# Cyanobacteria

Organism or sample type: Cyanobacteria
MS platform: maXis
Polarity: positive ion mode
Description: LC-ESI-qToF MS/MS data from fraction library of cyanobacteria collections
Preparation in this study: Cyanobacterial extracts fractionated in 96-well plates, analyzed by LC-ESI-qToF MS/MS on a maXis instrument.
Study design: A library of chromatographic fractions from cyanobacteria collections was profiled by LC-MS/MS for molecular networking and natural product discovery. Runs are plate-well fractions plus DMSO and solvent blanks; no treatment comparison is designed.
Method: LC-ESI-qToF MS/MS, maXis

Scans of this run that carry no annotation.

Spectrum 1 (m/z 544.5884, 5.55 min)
	m_z 99.043 h 57
	m_z 158.962 h 38
	m_z 164.106 h 404
	m_z 224.164 h 106
	m_z 262.142 h 52
	m_z 290.138 h 1000
	m_z 291.141 h 244
	m_z 292.144 h 47
	m_z 417.234 h 52
	m_z 418.238 h 49

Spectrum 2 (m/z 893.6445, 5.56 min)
	m_z 410.078 h 345
	m_z 411.082 h 221
	m_z 412.075 h 534
	m_z 413.078 h 301
	m_z 792.229 h 223
	m_z 793.231 h 286
	m_z 794.227 h 315
	m_z 889.234 h 303
	m_z 890.230 h 1000
	m_z 891.233 h 558

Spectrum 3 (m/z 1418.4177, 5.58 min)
	m_z 720.377 h 1000
	m_z 721.380 h 442
	m_z 722.379 h 156
	m_z 723.380 h 36

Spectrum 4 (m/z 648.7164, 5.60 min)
	m_z 88.887 h 178
	m_z 182.152 h 469
	m_z 183.153 h 215
	m_z 210.148 h 544
	m_z 211.150 h 197
	m_z 266.134 h 206
	m_z 340.230 h 237
	m_z 383.289 h 1000
	m_z 405.272 h 206
	m_z 544.218 h 234

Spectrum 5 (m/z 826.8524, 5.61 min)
	m_z 327.183 h 482
	m_z 389.230 h 581
	m_z 530.294 h 545
	m_z 532.315 h 1000
	m_z 550.324 h 545
	m_z 553.293 h 599
	m_z 647.366 h 599
	m_z 665.393 h 616
	m_z 790.222 h 714
	m_z 824.455 h 795

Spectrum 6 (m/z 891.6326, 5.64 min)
	m_z 412.078 h 270
	m_z 790.216 h 303
	m_z 791.228 h 305
	m_z 792.221 h 583
	m_z 793.220 h 319
	m_z 794.235 h 260
	m_z 852.242 h 285
	m_z 853.243 h 325
	m_z 888.218 h 1000
	m_z 889.224 h 718

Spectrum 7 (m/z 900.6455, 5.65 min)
	m_z 424.094 h 123
	m_z 426.090 h 117
	m_z 804.238 h 1000
	m_z 805.240 h 415
	m_z 806.234 h 402
	m_z 807.236 h 362
	m_z 840.214 h 101
	m_z 864.260 h 334
	m_z 865.261 h 162
	m_z 866.256 h 192

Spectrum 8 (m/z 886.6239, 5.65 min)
	m_z 410.079 h 305
	m_z 790.221 h 1000
	m_z 791.228 h 640
	m_z 792.227 h 980
	m_z 793.233 h 281
	m_z 794.227 h 145
	m_z 850.242 h 377
	m_z 851.244 h 249
	m_z 852.245 h 218
	m_z 853.253 h 163

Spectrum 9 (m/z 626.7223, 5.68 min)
	m_z 142.121 h 208
	m_z 210.148 h 651
	m_z 216.097 h 160
	m_z 224.160 h 152
	m_z 230.137 h 213
	m_z 325.214 h 174
	m_z 340.209 h 160
	m_z 453.295 h 1000
	m_z 454.298 h 317
	m_z 467.313 h 258

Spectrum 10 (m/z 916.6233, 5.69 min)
	m_z 396.070 h 378
	m_z 538.994 h 386
	m_z 677.974 h 428
	m_z 685.309 h 403
	m_z 820.208 h 454
	m_z 821.221 h 681
	m_z 822.207 h 639
	m_z 880.236 h 1000
	m_z 881.220 h 471
	m_z 882.229 h 479

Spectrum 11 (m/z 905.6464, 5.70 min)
	m_z 804.236 h 231
	m_z 805.241 h 279
	m_z 806.236 h 718
	m_z 807.238 h 379
	m_z 808.237 h 169
	m_z 866.256 h 196
	m_z 867.260 h 103
	m_z 901.242 h 286
	m_z 902.234 h 1000
	m_z 903.235 h 549

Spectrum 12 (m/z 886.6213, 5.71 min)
	m_z 196.041 h 246
	m_z 790.220 h 1000
	m_z 791.225 h 207
	m_z 792.220 h 441
	m_z 793.214 h 336
	m_z 826.200 h 177
	m_z 850.240 h 429
	m_z 882.247 h 516
	m_z 883.257 h 323
	m_z 884.248 h 243
